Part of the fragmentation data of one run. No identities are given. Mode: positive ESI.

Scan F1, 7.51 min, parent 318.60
peak_list = [(93.0704, 100), (105.0688, 90), (109.0631, 66), (119.0838, 91), (121.0635, 65), (131.0816, 65), (133.0967, 78), (143.0820, 75), (143.0854, 68), (145.1007, 66), (157.0982, 79), (169.0990, 84), (171.1166, 80), (173.0927, 89), (175.1117, 81), (187.1103, 71), (195.1112, 66), (311.1631, 67), (313.1447, 82), (313.1746, 74), (315.1502, 72), (315.1627, 71)]

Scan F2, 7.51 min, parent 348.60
peak_list = [(105.0688, 47), (107.0828, 55), (119.0838, 49), (121.0635, 46), (145.0990, 48), (157.0982, 42), (159.0786, 48), (172.1318, 100), (187.1103, 47), (253.1205, 41), (331.1533, 47), (331.1916, 61), (331.2018, 76), (331.2069, 70), (331.2121, 56), (333.1642, 47), (339.1432, 48), (339.1587, 46), (339.1768, 41), (343.1517, 41), (345.1622, 53), (345.1726, 47)]

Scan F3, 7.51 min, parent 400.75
peak_list = [(373.1660, 81), (375.1592, 83), (375.1782, 77), (377.1631, 79), (387.1520, 85), (387.1741, 92), (389.1711, 80), (389.1877, 95), (391.1731, 100), (391.2064, 96), (393.1830, 76), (399.1485, 70)]

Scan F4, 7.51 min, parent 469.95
peak_list = [(433.1891, 11), (437.2158, 12), (441.1934, 12), (443.1682, 12), (445.1860, 18), (447.1935, 11), (449.1936, 12), (451.1922, 11), (455.1848, 11), (457.1907, 11), (459.2040, 12), (461.2157, 14), (463.2862, 100), (464.2868, 25), (465.2068, 13)]

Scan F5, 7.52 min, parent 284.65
peak_list = [(105.0688, 100), (109.0602, 57), (119.0854, 87), (121.0636, 67), (123.0799, 57), (131.0816, 60), (133.0968, 56), (133.1000, 73), (143.0804, 68), (143.0837, 87), (145.0940, 60), (145.0974, 70), (145.1042, 67), (147.0792, 79), (157.0982, 61), (157.1017, 68), (159.0786, 68), (161.0946, 60), (169.0972, 60), (171.1130, 67), (177.0883, 71), (183.1129, 67)]

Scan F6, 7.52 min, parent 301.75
peak_list = [(105.0659, 58), (105.0688, 95), (107.0857, 64), (119.0838, 100), (121.0636, 80), (123.0814, 58), (131.0816, 66), (131.0865, 62), (135.0799, 65), (143.0820, 71), (145.0991, 64), (157.0982, 70), (159.1122, 72), (159.1176, 59), (161.0928, 62), (171.1149, 65), (173.0946, 88), (185.0900, 62), (213.1275, 62), (239.1413, 67), (299.1622, 74), (299.1670, 67)]

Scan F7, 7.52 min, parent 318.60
peak_list = [(105.0688, 80), (107.0857, 69), (119.0838, 95), (129.0676, 60), (143.0820, 92), (143.0854, 67), (145.0974, 61), (147.0809, 65), (157.0982, 71), (171.1149, 62), (173.0983, 71), (185.0957, 66), (197.0948, 66), (213.1234, 61), (213.1275, 69), (313.1473, 79), (313.1548, 76), (313.1722, 63), (315.1553, 100), (315.1628, 63), (315.1927, 65), (316.1579, 60)]

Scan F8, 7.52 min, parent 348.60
peak_list = [(105.0674, 42), (105.0702, 41), (109.0632, 42), (119.0854, 46), (121.0620, 52), (135.0783, 45), (145.0991, 40), (149.0933, 38), (157.1000, 42), (159.0821, 42), (161.0928, 39), (172.1319, 88), (173.0928, 43), (239.1391, 44), (331.1534, 38), (331.1841, 48), (331.1968, 89), (331.2096, 100), (339.1484, 42), (339.1536, 46), (345.1779, 39), (345.1910, 40)]

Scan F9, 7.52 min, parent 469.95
peak_list = [(433.2067, 13), (435.1841, 12), (441.2141, 12), (443.1624, 12), (443.2038, 14), (445.1861, 16), (447.1877, 16), (449.2116, 16), (457.1938, 13), (459.1831, 13), (461.1797, 15), (463.2470, 25), (463.2863, 100), (464.2961, 23)]

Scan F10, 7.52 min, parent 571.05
peak_list = [(513.2329, 90), (515.2034, 75), (517.2000, 87), (517.2287, 81), (519.2197, 83), (529.2316, 97), (531.2196, 87), (531.2422, 73), (533.2275, 73), (533.2567, 77), (535.2555, 78), (539.2447, 87), (541.2350, 82), (543.2258, 87), (543.2421, 100), (545.2267, 80), (547.2249, 78), (547.2445, 78), (549.2529, 77), (557.2435, 71), (559.2170, 80), (561.2538, 80)]

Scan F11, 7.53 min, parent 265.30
peak_list = [(55.0525, 47), (105.0659, 76), (105.0688, 100), (107.0857, 48), (119.0823, 71), (121.0620, 49), (129.0676, 50), (131.0849, 69), (133.0968, 46), (142.0746, 55), (143.0804, 71), (143.0837, 66), (145.0974, 60), (145.1025, 55), (155.0830, 59), (157.0982, 83), (169.0990, 56), (171.1130, 45), (173.0928, 62), (185.0938, 51), (199.1082, 48), (255.1346, 85)]

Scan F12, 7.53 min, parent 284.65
peak_list = [(105.0659, 91), (107.0828, 100), (109.0617, 63), (119.0854, 96), (123.0783, 66), (131.0816, 71), (131.0849, 81), (135.0783, 63), (143.0804, 88), (143.0837, 83), (145.0974, 70), (145.1008, 74), (155.0830, 79), (157.0965, 99), (159.1140, 72), (161.0928, 66), (169.0990, 93), (171.1149, 73), (173.0946, 89), (175.1062, 67), (183.1148, 64), (281.1487, 63)]

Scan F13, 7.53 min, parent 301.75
peak_list = [(93.0663, 63), (105.0688, 72), (119.0808, 75), (119.0838, 100), (121.0636, 84), (123.0768, 81), (131.0833, 65), (135.0783, 75), (143.0820, 74), (145.0974, 85), (157.1000, 90), (159.0751, 77), (159.1158, 68), (161.0910, 75), (173.0909, 72), (183.1148, 64), (185.0957, 76), (195.1152, 64), (199.1082, 64), (199.1122, 64), (211.1095, 74), (299.1549, 62)]

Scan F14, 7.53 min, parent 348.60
peak_list = [(105.0688, 39), (108.0423, 67), (110.0564, 52), (119.0808, 37), (119.0838, 56), (121.0636, 43), (123.0768, 43), (131.0833, 42), (133.1000, 38), (135.0783, 56), (138.0509, 64), (138.0542, 67), (145.0991, 51), (170.0240, 45), (172.1245, 50), (172.1319, 94), (187.1104, 39), (329.1740, 46), (331.1790, 38), (331.1841, 42), (331.2071, 100), (343.1544, 37)]

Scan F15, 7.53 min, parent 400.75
peak_list = [(221.1053, 18), (253.0781, 100), (254.0796, 18), (279.0952, 19), (375.1756, 19), (377.1550, 25), (383.1739, 21), (385.1605, 20), (387.1743, 20), (389.1628, 24), (389.1906, 24), (391.1760, 22), (391.2093, 25), (398.1480, 51), (399.1626, 27), (399.1766, 22)]

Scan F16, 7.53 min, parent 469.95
peak_list = [(437.2042, 13), (445.1654, 13), (445.1832, 13), (445.2098, 13), (447.1966, 14), (447.2055, 13), (449.1848, 13), (449.2086, 14), (449.2265, 13), (451.1834, 13), (451.2043, 13), (459.1861, 14), (459.1951, 14), (461.2158, 13), (463.2470, 27), (463.2621, 47), (463.2682, 47), (463.2803, 100), (463.2863, 94), (464.2840, 31), (464.2930, 31), (465.2221, 13)]

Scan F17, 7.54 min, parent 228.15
peak_list = [(78.0446, 11), (91.0527, 7), (105.0673, 7), (106.0394, 5), (115.0513, 6), (119.0823, 6), (128.0600, 5), (129.0675, 5), (133.0271, 7), (134.0345, 19), (135.0424, 17), (143.0736, 16), (143.0787, 7), (162.0295, 65), (163.0353, 16), (178.0235, 5), (179.0327, 18), (190.0250, 63), (207.0276, 28), (208.0367, 46), (223.0592, 100), (224.0604, 8)]

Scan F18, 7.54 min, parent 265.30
peak_list = [(95.0828, 57), (105.0673, 93), (105.0702, 100), (119.0838, 91), (119.0869, 55), (129.0691, 74), (131.0848, 87), (133.0968, 65), (133.1000, 56), (142.0746, 66), (143.0837, 98), (145.0974, 97), (155.0848, 61), (157.0982, 80), (159.1140, 65), (169.0990, 71), (169.1026, 59), (171.1130, 71), (173.0927, 66), (173.0964, 58), (183.1148, 62), (213.1254, 56)]

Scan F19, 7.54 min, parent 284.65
peak_list = [(105.0673, 100), (107.0828, 78), (119.0853, 74), (123.0783, 55), (131.0832, 80), (143.0837, 81), (145.0974, 76), (147.0792, 61), (155.0830, 61), (157.0964, 84), (157.1000, 75), (159.0768, 59), (159.0804, 57), (169.0990, 80), (173.0964, 63), (175.1117, 68), (183.1148, 55), (185.0938, 63), (193.1007, 62), (195.1132, 60), (195.1172, 66), (209.0970, 59)]

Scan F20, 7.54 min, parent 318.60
peak_list = [(105.0659, 74), (105.0702, 64), (107.0828, 77), (119.0838, 100), (121.0635, 63), (131.0865, 63), (133.0984, 68), (135.0783, 65), (143.0820, 65), (145.0974, 69), (147.0775, 75), (157.0964, 72), (157.1000, 63), (159.1175, 66), (161.0945, 65), (169.0972, 65), (185.0938, 73), (223.1095, 68), (313.1448, 62), (313.1796, 63), (315.1577, 69), (315.1652, 81)]

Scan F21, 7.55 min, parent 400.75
peak_list = [(221.1053, 16), (253.0803, 100), (254.0818, 14), (279.0952, 16), (373.1580, 16), (375.1783, 13), (377.1604, 14), (379.1860, 13), (385.1686, 14), (387.1714, 17), (389.1628, 14), (389.1766, 14), (391.1759, 18), (391.2065, 21), (398.1507, 59), (399.1429, 15), (399.1625, 23)]

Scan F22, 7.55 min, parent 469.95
peak_list = [(433.1891, 14), (439.1936, 17), (441.1905, 13), (445.1801, 16), (445.1949, 15), (447.1936, 15), (449.1818, 14), (449.2175, 15), (457.1938, 13), (459.2010, 20), (461.1736, 13), (461.2158, 13), (463.2862, 100), (464.2899, 22), (467.2104, 14)]

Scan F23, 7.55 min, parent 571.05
peak_list = [(513.1946, 71), (515.2001, 68), (515.2288, 70), (517.2222, 76), (519.2419, 77), (529.2057, 69), (529.2316, 72), (531.2390, 90), (533.2437, 63), (535.2099, 67), (539.2316, 93), (539.2479, 100), (543.2159, 78), (543.2388, 94), (545.2463, 71), (547.2214, 75), (555.2404, 82), (557.2401, 67), (559.2235, 75), (559.2501, 70), (563.2376, 63), (569.2303, 63)]

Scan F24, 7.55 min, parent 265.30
peak_list = [(81.0670, 53), (93.0677, 59), (105.0673, 86), (105.0731, 58), (119.0838, 90), (128.0584, 57), (129.0691, 61), (131.0848, 83), (133.0968, 48), (133.1000, 64), (135.0767, 57), (142.0763, 56), (143.0837, 100), (145.0957, 69), (145.0991, 68), (155.0830, 61), (157.0982, 91), (159.0786, 48), (159.1140, 54), (169.0990, 71), (169.1045, 53), (173.0946, 71)]

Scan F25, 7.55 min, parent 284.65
peak_list = [(105.0688, 100), (107.0842, 54), (119.0823, 96), (121.0620, 70), (131.0816, 46), (131.0848, 73), (133.1000, 49), (135.0783, 51), (143.0837, 84), (145.0974, 63), (145.1008, 58), (147.0775, 46), (157.1000, 51), (159.0821, 48), (169.0990, 49), (171.1130, 51), (171.1185, 49), (173.0946, 58), (183.1148, 49), (195.1152, 57), (197.0909, 51), (199.1082, 55)]

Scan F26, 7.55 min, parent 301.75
peak_list = [(59.0471, 64), (59.0504, 72), (93.0690, 80), (105.0659, 76), (105.0688, 80), (107.0828, 78), (119.0823, 78), (121.0605, 63), (131.0832, 73), (135.0799, 93), (143.0820, 86), (145.0974, 67), (155.0848, 65), (157.0982, 85), (159.0768, 80), (159.0804, 70), (161.0945, 100), (169.0990, 72), (173.0946, 67), (185.0919, 73), (225.1228, 65), (237.1266, 77)]

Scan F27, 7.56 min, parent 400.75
peak_list = [(221.1053, 21), (253.0781, 100), (254.0818, 20), (279.0882, 18), (279.0975, 19), (373.1471, 22), (375.1674, 19), (377.1686, 21), (379.1696, 19), (379.2161, 20), (385.1576, 18), (387.1687, 25), (387.1797, 22), (389.1600, 27), (389.1960, 21), (391.1759, 23), (391.2065, 32), (393.1720, 17), (398.1563, 69), (399.1766, 34), (399.1934, 29)]

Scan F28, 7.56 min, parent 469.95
peak_list = [(433.1920, 17), (435.2016, 21), (437.1983, 17), (443.1890, 17), (445.1861, 20), (447.1728, 21), (447.1965, 18), (447.2025, 17), (449.2056, 18), (456.0838, 18), (457.1877, 18), (459.1950, 18), (459.2071, 19), (461.1736, 21), (463.2107, 17), (463.2379, 17), (463.2469, 28), (463.2560, 30), (463.2621, 33), (463.2681, 41), (463.2862, 100), (464.2930, 27)]

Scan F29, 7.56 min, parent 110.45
peak_list = [(50.0144, 7), (51.0221, 33), (53.0371, 14), (55.0494, 7), (55.0525, 21), (57.0323, 7), (58.0642, 78), (59.0709, 24), (62.9275, 33), (64.9254, 7), (65.0374, 35), (67.0521, 20), (67.0567, 9), (77.0371, 100), (78.0396, 6), (79.0524, 44), (81.0683, 11), (91.0527, 56), (103.0497, 9), (105.0659, 14), (105.0688, 19), (106.0626, 6)]

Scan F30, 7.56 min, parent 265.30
peak_list = [(105.0688, 100), (117.0688, 55), (119.0838, 74), (129.0659, 57), (131.0816, 93), (135.0783, 56), (141.0674, 53), (142.0763, 53), (143.0837, 78), (145.0974, 78), (145.1008, 74), (155.0813, 68), (155.0848, 79), (157.0982, 82), (159.0786, 54), (169.0972, 62), (169.1008, 89), (171.1149, 62), (173.0946, 56), (183.1129, 62), (187.1104, 53), (199.1102, 57)]

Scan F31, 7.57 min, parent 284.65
peak_list = [(105.0659, 90), (105.0688, 92), (107.0843, 60), (117.0672, 76), (119.0823, 100), (119.0854, 99), (128.0600, 59), (129.0659, 59), (131.0833, 77), (135.0783, 68), (141.0674, 57), (143.0820, 76), (145.0991, 62), (147.0775, 58), (157.0982, 86), (159.1140, 59), (161.0928, 63), (169.0990, 61), (171.1130, 64), (173.0946, 64), (183.1167, 63), (185.0938, 72)]

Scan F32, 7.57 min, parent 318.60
peak_list = [(105.0674, 86), (109.0412, 78), (109.0441, 81), (109.0470, 90), (119.0838, 78), (119.0869, 69), (133.1000, 78), (135.0767, 68), (141.0658, 89), (143.0837, 73), (145.0991, 91), (157.0982, 100), (157.1017, 82), (159.0768, 77), (173.0928, 68), (199.1122, 83), (211.1075, 70), (229.1171, 77), (311.1508, 77), (311.1607, 68), (315.1577, 73), (315.1652, 74)]

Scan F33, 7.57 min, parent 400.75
peak_list = [(253.0781, 100), (373.1553, 43), (375.1647, 49), (375.1783, 42), (377.1577, 41), (379.1779, 43), (379.2134, 38), (387.1715, 45), (389.1628, 51), (389.1767, 60), (389.1933, 43), (391.1760, 51), (391.2037, 56), (393.1887, 39), (398.1536, 86), (399.1710, 50), (399.1935, 66)]

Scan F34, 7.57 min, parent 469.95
peak_list = [(435.1929, 20), (437.1954, 22), (443.1654, 21), (443.2068, 21), (445.1802, 27), (447.1936, 25), (449.1789, 21), (451.2222, 23), (455.1909, 20), (456.0809, 21), (457.2178, 20), (459.1801, 22), (461.1857, 23), (461.2098, 25), (463.2168, 26), (463.2651, 50), (463.2863, 100), (464.2900, 30)]

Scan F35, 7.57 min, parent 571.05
peak_list = [(515.2130, 79), (515.2512, 73), (517.2351, 86), (521.2464, 83), (527.2216, 76), (529.2026, 77), (529.2316, 93), (529.2477, 81), (531.2164, 76), (533.2372, 74), (537.2287, 83), (539.2219, 67), (541.2089, 74), (543.2356, 73), (545.2202, 100), (545.2530, 81), (547.2248, 86), (549.2266, 71), (555.2537, 86), (557.2700, 80), (559.2501, 82), (561.2438, 71)]

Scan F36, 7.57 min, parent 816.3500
peak_list = [(641.2545, 83), (643.2397, 72), (647.2585, 67), (647.2763, 66), (647.2870, 67), (647.3085, 81), (649.3173, 67), (659.2637, 100), (659.2854, 69), (661.2693, 67), (663.2527, 98), (663.3105, 81), (665.3114, 76), (669.2713, 67), (683.2640, 70), (685.2800, 65), (693.3110, 70), (695.2973, 80), (699.2971, 69), (699.3268, 67), (700.3109, 66), (715.2946, 66)]

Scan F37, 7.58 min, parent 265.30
peak_list = [(91.0514, 45), (105.0674, 100), (107.0843, 53), (119.0808, 60), (119.0838, 70), (129.0676, 60), (131.0816, 58), (131.0849, 60), (133.1000, 54), (141.0674, 49), (143.0820, 80), (145.0974, 54), (155.0830, 67), (157.0982, 74), (159.0786, 52), (169.0990, 46), (171.1149, 57), (173.0928, 46), (175.1080, 46), (183.1148, 53), (185.0919, 51), (197.0929, 47)]

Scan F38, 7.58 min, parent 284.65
peak_list = [(105.0674, 100), (105.0702, 68), (107.0843, 56), (107.0872, 54), (119.0823, 87), (121.0620, 53), (123.0783, 50), (131.0816, 55), (131.0849, 59), (135.0783, 55), (143.0837, 67), (145.0940, 64), (145.0974, 69), (145.1008, 51), (157.0965, 67), (157.1000, 66), (159.1140, 55), (161.0945, 54), (169.0990, 79), (169.1027, 51), (173.0965, 56), (211.1075, 73)]

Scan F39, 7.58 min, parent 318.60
peak_list = [(109.0412, 77), (119.0808, 35), (119.0854, 50), (131.0833, 38), (141.0691, 100), (143.0854, 54), (145.0991, 36), (159.0751, 41), (159.1176, 41), (181.1010, 36), (183.1148, 39), (262.0990, 42), (262.1058, 38), (293.1396, 36), (311.1285, 36), (311.1483, 35), (311.1582, 44), (311.1631, 41), (311.1830, 39), (315.1528, 39), (315.1577, 49), (315.1702, 42)]

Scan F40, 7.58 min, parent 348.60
peak_list = [(105.0674, 25), (108.0423, 93), (109.0631, 23), (110.0579, 61), (119.0838, 23), (121.0636, 24), (135.0799, 27), (138.0542, 100), (170.0240, 68), (172.1319, 47), (173.0965, 25), (185.0499, 29), (199.1102, 24), (331.1917, 43), (331.1968, 75), (331.2045, 93), (331.2096, 81), (335.1531, 92), (335.1762, 25), (345.1727, 30), (345.1805, 24), (345.1884, 23)]

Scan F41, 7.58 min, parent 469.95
peak_list = [(435.2105, 20), (437.1983, 20), (443.1713, 21), (443.2629, 18), (445.1802, 24), (445.2098, 20), (447.1669, 22), (447.1966, 22), (449.2146, 20), (453.1864, 18), (455.1700, 20), (457.1878, 18), (459.2011, 22), (461.2098, 21), (463.2379, 25), (463.2833, 100), (464.2930, 30)]

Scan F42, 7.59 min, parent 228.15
peak_list = [(78.0446, 17), (91.0527, 5), (105.0688, 5), (106.0394, 10), (107.0479, 6), (119.0853, 4), (128.0600, 4), (129.0675, 4), (133.0271, 3), (134.0345, 16), (135.0424, 3), (143.0837, 3), (162.0313, 100), (163.0353, 8), (179.0326, 8), (190.0250, 72), (191.0268, 5), (191.0307, 5), (207.0276, 6), (208.0347, 28), (223.0592, 88), (224.0646, 6)]

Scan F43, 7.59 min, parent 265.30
peak_list = [(91.0527, 74), (105.0688, 100), (107.0842, 47), (119.0823, 72), (129.0659, 52), (131.0832, 80), (133.0984, 58), (135.0783, 50), (141.0657, 62), (142.0779, 43), (143.0837, 84), (145.1007, 68), (147.0774, 58), (155.0813, 60), (157.0999, 82), (159.1140, 69), (161.0927, 46), (169.0990, 67), (171.1148, 52), (173.0946, 60), (185.0919, 43), (199.1082, 54)]

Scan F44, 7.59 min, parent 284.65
peak_list = [(67.0520, 60), (79.0548, 57), (91.0540, 58), (105.0659, 90), (107.0842, 59), (117.0687, 57), (119.0853, 100), (123.0783, 69), (131.0848, 93), (133.1000, 69), (143.0803, 81), (145.1007, 77), (149.0932, 57), (157.0982, 87), (159.0786, 72), (161.0927, 70), (169.0972, 62), (171.1148, 62), (173.0909, 62), (187.1142, 58), (199.1121, 60), (243.1370, 56)]

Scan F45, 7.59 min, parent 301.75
peak_list = [(59.0471, 58), (105.0688, 45), (109.0426, 100), (109.0455, 62), (119.0823, 53), (131.0832, 46), (133.0967, 40), (143.0820, 45), (145.0974, 42), (145.1007, 41), (155.0830, 44), (157.0982, 54), (169.0990, 49), (173.0927, 40), (175.1098, 39), (183.1109, 41), (185.0919, 42), (197.1322, 39), (244.1669, 48), (262.0966, 41), (262.1035, 41), (299.1597, 46)]

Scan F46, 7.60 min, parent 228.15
peak_list = [(77.0371, 2), (78.0458, 17), (79.0523, 2), (91.0527, 3), (105.0673, 3), (106.0394, 11), (107.0479, 6), (119.0838, 2), (133.0271, 3), (134.0345, 15), (135.0408, 3), (162.0295, 100), (163.0353, 9), (179.0326, 7), (190.0250, 68), (191.0287, 4), (207.0276, 6), (208.0347, 28), (209.0382, 2), (223.0592, 87), (224.0625, 5)]

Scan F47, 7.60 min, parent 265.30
peak_list = [(96.0723, 80), (105.0688, 100), (112.0684, 82), (119.0838, 78), (131.0832, 59), (133.0984, 49), (135.0799, 54), (141.0657, 50), (143.0837, 84), (145.0990, 83), (147.0774, 47), (155.0813, 48), (155.0847, 58), (157.0999, 80), (157.1035, 68), (159.1158, 49), (160.0308, 54), (160.0343, 55), (161.0945, 46), (169.0990, 57), (171.1130, 48), (183.1128, 47)]

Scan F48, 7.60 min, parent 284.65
peak_list = [(105.0688, 86), (107.0857, 64), (119.0838, 100), (119.0869, 73), (121.0635, 69), (129.0659, 68), (131.0816, 76), (131.0848, 99), (133.0984, 65), (135.0750, 63), (135.0799, 71), (143.0820, 77), (145.0990, 88), (157.0964, 86), (159.0786, 67), (159.1122, 73), (161.0945, 82), (169.0953, 67), (173.0946, 72), (183.1185, 63), (185.0919, 65), (262.1239, 65)]

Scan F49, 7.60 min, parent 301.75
peak_list = [(105.0659, 73), (119.0838, 89), (123.0783, 63), (131.0832, 62), (133.0984, 61), (134.0572, 66), (135.0783, 63), (143.0820, 61), (143.0854, 100), (145.1007, 80), (147.0791, 59), (157.1017, 67), (159.0786, 61), (161.0927, 62), (169.0990, 71), (173.0927, 68), (183.1166, 74), (197.1322, 66), (201.0900, 64), (244.1691, 63), (297.1478, 77), (299.1621, 61)]

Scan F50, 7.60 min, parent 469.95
peak_list = [(435.2104, 27), (443.1978, 27), (445.1919, 27), (447.1906, 24), (449.2055, 24), (451.2250, 24), (457.1847, 30), (457.2147, 27), (459.1859, 30), (459.2040, 25), (461.1765, 27), (461.2247, 28), (463.2590, 43), (463.2831, 73), (464.2627, 23), (464.2929, 100), (465.2826, 23), (465.2947, 23)]

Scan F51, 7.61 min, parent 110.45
peak_list = [(50.0134, 7), (51.0221, 34), (53.0340, 6), (53.0360, 10), (55.0171, 6), (55.0525, 20), (58.0642, 84), (59.0709, 21), (62.9275, 34), (64.9265, 8), (65.0374, 33), (67.0532, 19), (77.0371, 100), (78.0421, 6), (78.0446, 7), (79.0523, 30), (81.0696, 11), (89.0373, 6), (91.0514, 43), (93.0691, 6), (103.0525, 11), (105.0688, 19)]

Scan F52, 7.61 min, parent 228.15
peak_list = [(78.0446, 16), (79.0523, 2), (91.0527, 3), (105.0688, 3), (106.0409, 9), (107.0479, 5), (133.0271, 3), (134.0345, 14), (135.0408, 2), (162.0295, 100), (163.0336, 8), (179.0327, 6), (190.0250, 67), (191.0288, 5), (207.0276, 5), (208.0347, 28), (223.0592, 78), (224.0626, 6)]

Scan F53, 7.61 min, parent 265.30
peak_list = [(96.0723, 78), (105.0673, 55), (105.0702, 46), (109.0983, 42), (112.0669, 100), (119.0823, 58), (121.0636, 41), (129.0675, 43), (131.0800, 38), (131.0849, 39), (142.0763, 37), (143.0837, 59), (145.0974, 43), (145.1025, 49), (155.0813, 44), (157.0965, 51), (157.1000, 50), (159.0786, 44), (160.0344, 82), (161.0945, 38), (169.1008, 42), (171.1149, 43)]

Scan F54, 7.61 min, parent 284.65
peak_list = [(105.0673, 100), (107.0828, 55), (119.0808, 60), (119.0838, 91), (131.0816, 69), (131.0849, 66), (135.0783, 71), (137.0926, 51), (143.0837, 91), (145.0991, 74), (147.0775, 51), (157.0965, 85), (159.0804, 57), (161.0928, 51), (161.0963, 60), (169.0972, 60), (171.1149, 70), (173.0946, 55), (187.1104, 78), (264.0640, 64), (264.0685, 53), (277.1474, 58)]

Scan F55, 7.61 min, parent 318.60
peak_list = [(81.0683, 43), (105.0673, 42), (109.0617, 42), (119.0838, 61), (131.0816, 46), (131.0849, 51), (133.0984, 52), (141.0674, 100), (145.0991, 44), (157.1000, 45), (173.0928, 40), (173.0983, 39), (211.1034, 40), (213.1254, 54), (223.1096, 47), (237.1245, 42), (243.0998, 43), (307.0685, 49), (307.0784, 50), (313.1399, 56), (315.1553, 57), (315.1628, 43)]

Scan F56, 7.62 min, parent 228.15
peak_list = [(78.0458, 18), (79.0536, 3), (91.0527, 5), (105.0688, 7), (106.0409, 9), (107.0479, 7), (119.0838, 5), (128.0584, 4), (129.0675, 4), (131.0833, 4), (134.0361, 14), (141.0674, 3), (143.0837, 4), (162.0295, 100), (163.0353, 9), (179.0346, 7), (190.0250, 70), (191.0288, 5), (207.0276, 6), (208.0347, 25), (223.0592, 82), (224.0626, 6)]

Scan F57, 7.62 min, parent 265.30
peak_list = [(96.0723, 93), (105.0673, 69), (112.0669, 100), (119.0838, 60), (128.0600, 40), (129.0659, 39), (129.0691, 38), (131.0833, 37), (135.0783, 39), (143.0837, 57), (145.0974, 46), (145.1008, 48), (147.0775, 42), (157.0965, 63), (157.1000, 56), (159.0786, 39), (160.0344, 79), (161.0963, 36), (169.0972, 44), (171.1167, 42), (173.0946, 43), (197.0948, 38)]

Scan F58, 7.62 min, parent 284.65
peak_list = [(105.0673, 69), (107.0799, 49), (107.0828, 66), (119.0838, 100), (121.0620, 53), (131.0849, 59), (135.0783, 64), (142.0763, 48), (143.0820, 80), (143.0871, 53), (144.0913, 47), (145.0974, 79), (147.0792, 52), (149.0950, 45), (157.1000, 75), (159.0786, 52), (169.0990, 62), (173.0928, 57), (183.1148, 50), (187.1084, 47), (189.0915, 48), (280.2033, 51)]

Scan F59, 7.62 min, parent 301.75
peak_list = [(59.0471, 69), (105.0688, 100), (109.0646, 64), (119.0808, 80), (119.0854, 85), (131.0816, 69), (131.0849, 70), (133.0984, 77), (143.0804, 84), (143.0854, 88), (145.0974, 68), (147.0792, 75), (149.0933, 70), (157.1000, 79), (159.0768, 64), (161.0945, 74), (169.1008, 74), (173.0946, 68), (183.1148, 87), (195.1113, 69), (199.1082, 80), (297.1454, 73)]

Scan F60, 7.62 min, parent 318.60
peak_list = [(105.0688, 77), (107.0828, 80), (119.0823, 80), (121.0636, 65), (131.0833, 75), (133.1000, 61), (135.0750, 65), (135.0799, 65), (141.0658, 75), (141.0691, 67), (145.0991, 100), (157.0982, 66), (159.0804, 77), (161.0910, 72), (171.1149, 65), (183.1129, 62), (195.1133, 66), (207.1145, 68), (211.1095, 76), (311.1557, 60), (315.1528, 65), (315.1602, 78)]

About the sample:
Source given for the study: Water
Run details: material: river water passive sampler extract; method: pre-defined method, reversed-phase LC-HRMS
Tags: Network
Accession: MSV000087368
